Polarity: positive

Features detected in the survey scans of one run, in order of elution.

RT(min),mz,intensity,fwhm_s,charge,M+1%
4.03,388.047,1.2e1,3,-,-
4.04,667.155,6.1e0,4,-,-
4.05,954.067,1.2e1,2,-,-
4.06,246.189,1.8e1,2,-,-
4.07,475.270,5.1e0,4,-,-
4.08,843.088,5.1e0,3,-,-
4.08,731.045,4.0e1,3,-,-
4.09,111.020,2.8e1,12,-,-
4.11,610.272,9.7e0,4,-,-
4.11,359.178,9.1e0,5,-,-
4.12,145.930,7.4e0,6,-,-
4.13,471.097,1.3e1,5,-,-
4.14,151.044,2.7e1,3,-,-
4.14,589.262,7.1e0,2,-,-
4.14,102.011,6.1e0,6,-,-
4.15,100.508,1.0e1,4,-,-
4.16,956.117,9.1e0,3,-,-
4.16,139.981,7.1e0,4,-,-
4.16,604.123,6.1e0,4,-,-
4.17,603.081,1.2e1,5,-,-
4.17,159.970,8.1e0,3,-,-
4.18,664.081,3.0e1,4,-,-
4.19,111.018,1.9e1,4,-,-
4.19,158.004,1.5e1,9,-,-
4.19,155.003,2.5e1,3,-,-
4.20,757.207,2.4e1,7,-,-
4.20,182.998,1.1e1,5,-,-
4.21,130.970,3.3e1,7,-,-
4.22,111.976,8.1e0,5,-,-
4.24,476.306,2.5e1,3,-,-
4.24,111.022,2.4e1,9,-,-
4.24,112.020,1.2e1,19,-,-
4.25,481.129,5.1e0,3,-,-
4.25,111.984,1.5e1,5,-,-
4.26,611.167,1.9e1,5,-,-
4.28,529.036,3.5e1,5,-,-
4.29,139.976,6.1e0,5,-,-
4.30,945.667,1.7e1,3,-,-
4.30,552.317,1.4e1,4,-,-
4.30,154.997,2.0e1,5,-,-
4.32,111.018,2.6e1,8,-,-
4.32,128.952,2.3e1,4,-,-
4.32,279.173,2.2e1,3,-,-
4.32,212.060,5.1e0,5,-,-
4.33,666.194,8.1e0,4,-,-
4.34,186.965,2.1e1,10,-,-
4.34,482.229,1.7e1,3,-,-
4.35,110.022,1.1e1,8,-,-
4.36,128.956,2.9e1,12,-,-
4.36,159.966,6.1e0,3,-,-
4.37,114.973,1.0e1,8,-,-
4.38,113.964,3.7e1,4,-,-
4.38,180.072,1.0e1,4,-,-
4.39,197.086,3.1e1,3,-,-
4.41,623.122,3.6e1,3,-,-
4.41,433.099,1.1e1,4,-,-
4.41,724.117,8.1e0,4,-,-
4.42,651.621,1.9e1,3,-,-
4.43,340.053,1.9e1,5,-,-
4.43,337.051,6.1e0,3,-,-
4.43,641.160,6.1e0,3,-,-
4.46,579.176,3.9e1,4,-,-
4.46,820.177,8.3e0,3,-,-
4.46,186.959,1.8e1,4,-,-
4.48,611.161,2.7e1,3,-,-
4.48,114.969,9.1e0,5,-,-
4.51,483.242,2.8e1,4,-,-
4.52,130.969,3.2e1,21,-,-
4.52,778.083,8.4e0,3,-,-
4.52,716.129,1.4e1,3,-,-
4.53,158.009,1.1e1,5,-,-
4.54,332.223,1.9e1,3,-,-
4.55,435.117,2.0e1,2,-,-
4.55,201.131,7.1e0,2,-,-
4.56,154.999,2.3e1,6,-,-
4.56,149.957,8.1e0,3,-,-
4.56,165.050,4.1e0,5,-,-
4.57,114.975,8.6e0,5,-,-
4.57,637.158,8.1e0,3,-,-
4.57,128.955,4.3e1,12,-,-
4.57,439.102,3.0e0,4,-,-
4.58,186.959,2.9e1,5,-,-
4.58,102.094,2.0e1,6,-,-
4.59,112.017,1.5e1,9,-,-
4.59,302.210,1.3e1,3,-,-
4.59,565.145,9.1e0,4,-,-
4.59,171.111,8.1e0,3,-,-
4.59,116.976,4.1e0,3,-,-
4.62,107.072,1.0e1,5,-,-
4.63,347.168,4.2e1,2,-,-
4.63,378.099,6.6e0,2,-,-
4.63,155.003,3.2e1,10,-,-
4.63,356.232,1.4e1,4,-,-
4.63,684.163,6.9e0,4,-,-
4.64,130.968,3.6e1,5,-,-
4.64,186.962,2.4e1,8,-,-
4.65,358.141,4.3e1,3,-,-
4.65,110.021,1.4e1,11,-,-
4.65,551.193,3.7e0,4,-,-
4.66,759.200,2.5e1,4,-,-
4.68,626.168,1.1e1,8,-,-
4.68,112.958,8.1e0,7,-,-
4.68,169.985,8.1e0,4,-,-
4.68,165.057,3.1e1,2,-,-
4.68,608.391,1.4e1,3,-,-
4.68,143.970,9.5e0,3,-,-
4.69,576.124,6.1e0,3,-,-
4.69,125.964,4.1e0,4,-,-
4.71,115.964,1.2e1,3,-,-
4.71,263.098,5.1e0,4,-,-
4.71,465.234,4.1e0,4,-,-
4.73,128.956,3.3e1,8,-,-
4.73,112.019,1.4e1,5,-,-
4.74,624.286,3.0e0,2,-,-
4.74,303.880,4.1e0,5,-,-
4.75,130.970,2.9e1,5,-,-
4.76,577.148,1.7e1,5,-,-
4.76,100.514,1.0e1,10,-,-
4.79,102.094,2.0e1,10,-,-
4.79,201.007,1.4e1,6,-,-
4.79,149.956,1.0e1,4,-,-
4.79,139.044,4.1e0,5,-,-
4.79,145.928,8.7e0,6,-,-
4.80,129.965,3.0e0,4,-,-
4.81,110.022,1.1e1,6,-,-
4.81,143.961,8.1e0,4,-,-
4.81,142.957,5.3e0,4,-,-
4.82,155.007,2.1e1,6,-,-
4.83,113.964,4.3e1,6,-,-
4.83,186.962,1.9e1,7,-,-
4.83,117.933,5.1e0,4,-,-
4.84,839.159,9.1e0,4,-,-
4.84,102.033,4.1e0,4,-,-
4.85,854.137,3.6e1,4,-,-
4.85,165.059,2.3e1,4,-,-
4.85,856.129,1.8e1,5,-,-
4.85,428.069,1.5e1,3,-,-
4.85,805.735,1.2e1,3,-,-
4.85,148.053,9.1e0,4,-,-
4.85,803.872,1.7e1,4,-,-
4.85,398.062,1.3e1,4,-,-
4.86,797.671,2.9e1,5,-,-
4.86,783.166,1.4e1,4,-,-
4.86,812.658,1.4e1,4,2,142
4.86,816.181,1.1e1,3,-,-
4.87,1542.406,2.0e1,3,-,-
4.88,648.079,2.6e1,3,-,-
4.88,414.072,2.0e1,3,-,-
4.88,1596.339,1.7e1,4,-,-
4.88,825.633,6.1e0,5,-,-
4.89,1594.342,4.1e1,2,-,-
4.89,111.024,3.2e1,6,-,-
4.89,413.067,2.5e1,4,-,-
4.89,100.511,1.1e1,4,-,-
4.90,114.971,8.1e0,6,-,-
4.90,107.073,5.8e0,5,-,-
4.91,385.134,3.7e1,3,-,-
4.91,595.161,2.8e1,6,-,-
4.91,625.167,2.7e1,2,-,-
4.91,111.983,1.0e1,2,-,-
4.92,463.134,1.4e1,5,-,-
4.92,185.987,1.2e1,7,-,-
4.92,115.967,1.1e1,5,-,-
4.94,115.972,7.1e0,5,-,-
4.96,114.977,9.4e0,3,-,-
4.96,128.955,2.8e1,6,-,-
4.96,155.002,2.2e1,5,-,-
4.96,251.188,1.1e1,4,-,-
4.97,186.963,2.2e1,6,-,-
4.97,356.125,6.1e0,4,-,-
4.98,347.083,3.9e1,3,-,-
4.99,111.525,6.1e0,5,-,-
5.00,112.954,4.1e0,4,-,-
5.02,142.964,8.1e0,5,-,-
5.03,112.014,1.9e1,6,-,-
5.03,169.984,1.2e1,6,-,-
5.03,177.059,7.1e0,2,-,-
5.03,734.127,5.1e0,3,-,-
5.04,107.071,4.1e0,3,-,-
5.05,201.011,1.6e1,6,-,-
5.06,569.320,2.5e1,3,-,-
5.06,569.811,1.5e1,4,-,-
5.06,156.967,6.1e0,4,-,-
5.06,145.935,6.1e0,5,-,-
5.06,258.879,6.1e0,3,-,-
5.07,186.961,2.9e1,9,-,-
5.07,112.018,1.6e1,3,-,-
5.07,111.982,1.6e1,3,-,-
5.09,102.092,2.1e1,14,-,-
5.10,110.020,1.4e1,12,-,-
5.11,626.177,4.1e1,3,-,-
5.11,100.512,9.1e0,3,-,-
5.11,195.912,4.1e0,4,-,-
5.12,351.073,3.3e1,3,-,-
5.12,595.158,2.5e1,4,-,-
5.12,111.987,1.5e1,4,-,-
5.13,182.981,2.0e1,13,-,-
5.14,112.021,1.5e1,9,-,-
5.15,121.114,3.0e0,3,-,-
5.16,158.003,1.4e1,14,-,-
5.16,114.975,7.1e0,8,-,-
5.18,799.160,4.2e1,4,-,-
5.18,111.523,8.1e0,7,-,-
5.18,110.023,1.4e1,4,-,-
5.19,169.978,1.4e1,10,-,-
5.19,655.211,1.2e1,5,-,-
5.19,115.965,1.2e1,5,-,-
5.20,182.985,1.6e1,5,-,-
5.22,357.132,2.1e1,3,-,-
5.23,111.982,1.6e1,8,-,-
5.23,778.257,1.4e1,2,-,-
5.23,143.965,1.2e1,6,-,-
5.24,186.962,2.4e1,5,-,-
5.24,201.013,1.8e1,5,-,-
5.25,105.035,9.8e0,5,-,-
5.29,636.040,1.8e1,4,-,-
5.29,587.061,9.1e0,3,-,-
5.31,185.984,1.3e1,4,-,-
5.32,757.196,1.6e1,4,-,-
5.32,330.082,1.5e1,4,-,-
5.32,110.022,1.3e1,8,-,-
5.32,184.990,5.1e0,7,-,-
5.33,507.120,3.4e1,3,-,-
5.33,114.975,5.1e0,4,-,-
5.33,209.080,4.1e0,4,-,-
5.34,111.021,4.1e1,59,-,-
5.34,102.092,1.5e1,4,-,-
5.36,115.971,1.3e1,5,-,-
5.36,143.961,6.1e0,6,-,-
5.36,860.206,4.1e0,4,-,-
5.37,149.957,5.1e0,4,-,-
5.38,154.996,2.1e1,5,-,-
5.38,112.016,2.0e1,5,-,-
5.38,112.959,1.0e1,6,-,-
5.39,159.963,9.7e0,5,-,-
5.40,102.022,9.1e0,8,-,-
5.40,117.963,8.1e0,4,-,-
5.41,156.963,6.1e0,7,-,-
5.45,149.028,1.2e1,3,-,-
5.45,111.985,1.6e1,5,-,-
5.45,565.178,4.1e0,4,-,-
5.46,114.972,1.3e1,4,-,-
5.47,392.266,1.2e1,4,-,-
5.47,509.154,1.0e1,5,-,-
5.48,142.962,5.2e0,4,-,-
5.49,744.205,4.1e1,3,-,-
5.49,186.968,2.6e1,4,-,-
5.49,112.016,1.5e1,5,-,-
5.49,208.949,5.1e0,8,-,-
5.49,930.136,4.1e0,3,-,-
5.50,169.978,1.3e1,4,-,-
5.51,149.958,7.1e0,7,-,-
5.52,331.081,3.4e1,3,-,-
5.53,100.512,1.3e1,19,-,-
5.53,143.965,1.3e1,4,-,-
5.54,156.976,9.1e0,4,-,-
5.56,801.222,3.1e1,3,-,-
5.56,102.093,2.8e1,10,-,-
5.56,715.197,2.0e1,3,-,-
5.56,126.956,4.1e0,3,-,-
5.56,125.983,3.0e0,2,-,-
5.56,186.964,2.7e1,3,-,-
5.57,142.967,6.1e0,4,-,-
5.57,100.015,4.1e0,3,-,-
5.58,124.964,3.0e0,6,-,-
5.59,115.966,1.3e1,4,-,-
5.60,149.955,1.0e1,2,-,-
5.60,100.010,3.0e0,5,-,-
5.61,112.021,1.9e1,10,-,-
5.61,184.986,7.2e0,6,-,-
5.61,111.518,4.5e0,7,-,-
5.62,111.522,9.1e0,10,-,-
5.62,117.963,5.1e0,3,-,-
5.63,155.001,3.6e1,10,-,-
5.63,110.019,2.1e1,4,-,-
5.63,156.976,5.1e0,5,-,-
5.66,815.179,4.1e0,4,-,-
5.67,111.984,2.0e1,4,-,-
5.67,770.211,7.1e0,4,-,-
5.67,143.965,6.7e0,3,-,-
5.67,130.972,3.5e1,7,-,-
5.67,139.969,1.5e1,4,-,-
5.69,100.509,8.1e0,7,-,-
5.70,741.218,9.1e0,2,-,-
5.70,156.976,5.1e0,5,-,-
5.71,112.521,4.1e0,4,-,-
5.71,111.531,3.2e0,5,-,-
5.72,182.992,1.5e1,3,-,-
5.73,186.960,3.0e1,5,-,-
5.73,771.211,2.5e1,6,-,-
5.73,143.969,1.7e1,2,-,-
5.73,207.156,8.1e0,4,-,-
5.74,117.933,6.1e0,3,-,-
5.75,171.993,1.0e1,8,-,-
5.75,141.001,3.0e0,6,-,-
5.76,112.020,2.1e1,5,-,-
5.76,331.083,2.0e1,4,-,-
5.77,130.009,4.1e0,4,-,-
5.78,111.525,7.1e0,6,-,-
5.78,149.953,6.1e0,4,-,-
5.78,169.985,1.1e1,6,-,-
5.78,271.185,9.1e0,5,-,-
5.79,130.973,3.8e1,6,-,-
5.79,111.977,1.5e1,3,-,-
5.79,158.007,1.3e1,12,-,-
5.79,271.198,7.1e0,4,-,-
5.79,112.957,6.1e0,5,-,-
5.80,467.052,5.1e0,4,-,-
5.81,102.094,2.8e1,11,-,-
5.83,186.962,3.2e1,3,-,-
5.83,142.966,1.1e1,5,-,-
5.84,130.007,6.1e0,4,-,-
5.84,117.966,1.2e1,2,-,-
5.85,143.967,1.4e1,4,-,-
5.85,107.070,4.1e0,4,-,-
5.86,207.068,6.1e0,4,-,-
5.87,201.015,1.8e1,7,-,-
5.87,185.988,1.7e1,5,-,-
5.87,115.962,1.2e1,5,-,-
5.88,144.988,5.1e0,3,-,-
5.89,329.986,1.3e1,3,-,-
5.89,171.989,9.1e0,4,-,-
5.89,139.036,2.7e1,4,-,-
5.89,121.029,1.2e1,4,-,-
5.89,102.019,8.2e0,5,-,-
5.89,117.961,7.2e0,6,-,-
5.90,237.955,3.1e1,5,-,-
5.92,236.172,5.1e0,3,-,-
5.93,1705.349,1.5e1,3,-,-
5.93,110.021,1.4e1,6,-,-
5.93,1464.299,1.4e1,6,-,-
5.94,112.516,3.0e0,4,-,-
5.94,186.962,2.7e1,5,-,-
5.94,130.018,1.0e1,5,-,-
5.95,930.363,4.1e0,4,-,-
5.96,143.961,7.7e0,4,-,-
5.98,130.970,3.7e1,9,-,-
5.98,182.985,1.8e1,5,-,-
6.00,139.985,1.0e1,3,-,-
6.00,100.507,9.9e0,3,-,-
6.01,114.976,5.8e0,4,-,-
6.02,154.996,2.5e1,6,-,-
6.05,128.954,3.9e1,8,-,-
6.05,112.018,2.3e1,17,-,-
6.05,110.019,1.7e1,5,-,-
6.05,139.992,1.4e1,6,-,-
6.05,353.086,1.4e1,4,-,-
6.05,115.969,1.6e1,6,-,-
6.05,470.133,4.3e0,3,-,-
6.06,117.954,9.1e0,4,-,-
6.08,158.007,1.4e1,11,-,-
6.08,827.269,5.1e0,5,-,-
6.09,185.989,1.8e1,4,-,-
6.10,671.190,1.0e1,5,-,-
6.11,182.987,2.1e1,6,-,-
6.11,115.964,1.5e1,2,-,-
6.13,691.214,1.0e1,3,-,-
6.15,172.000,7.1e0,3,-,-
6.15,127.976,3.0e0,3,-,-
6.16,102.095,2.1e1,16,-,-
6.16,100.507,1.7e1,4,-,-
6.16,303.884,5.1e0,4,-,-
6.16,258.890,7.1e0,3,-,-
6.17,102.091,1.8e1,4,-,-
6.18,112.520,8.1e0,3,-,-
6.18,114.977,8.1e0,3,-,-
6.19,102.036,5.1e0,7,-,-
6.20,158.001,1.3e1,4,-,-
6.22,801.236,6.1e0,4,-,-
6.23,111.985,1.6e1,4,-,-
6.24,727.266,4.1e0,5,-,-
6.25,100.012,6.1e0,7,-,-
6.26,159.969,9.1e0,4,-,-
6.27,689.197,2.8e1,6,-,-
6.27,115.970,1.9e1,5,-,-
6.27,112.515,4.1e0,5,-,-
6.27,128.953,3.8e1,6,-,-
6.27,1548.621,3.0e0,4,-,-
6.28,100.510,1.4e1,6,-,-
6.28,114.973,1.3e1,10,-,-
6.28,303.889,5.1e0,3,-,-
6.28,117.953,5.1e0,4,-,-
6.29,171.994,1.1e1,3,-,-
6.29,149.953,6.1e0,4,-,-
6.30,430.129,1.9e1,6,-,-
6.30,112.959,1.1e1,4,-,-
6.30,184.993,8.1e0,3,-,-
6.30,114.969,7.1e0,7,-,-
6.31,201.011,2.3e1,3,-,-
6.32,185.986,1.7e1,6,-,-
6.32,112.512,3.0e0,4,-,-
6.33,141.003,7.1e0,3,-,-
6.35,111.988,1.4e1,4,-,-
6.36,140.958,4.1e0,3,-,-
6.37,143.963,1.4e1,5,-,-
6.37,169.976,9.1e0,4,-,-
6.38,255.218,2.1e1,4,-,-
6.38,115.967,1.4e1,3,-,-
6.38,521.265,1.0e1,4,-,-
6.39,182.988,1.9e1,6,-,-
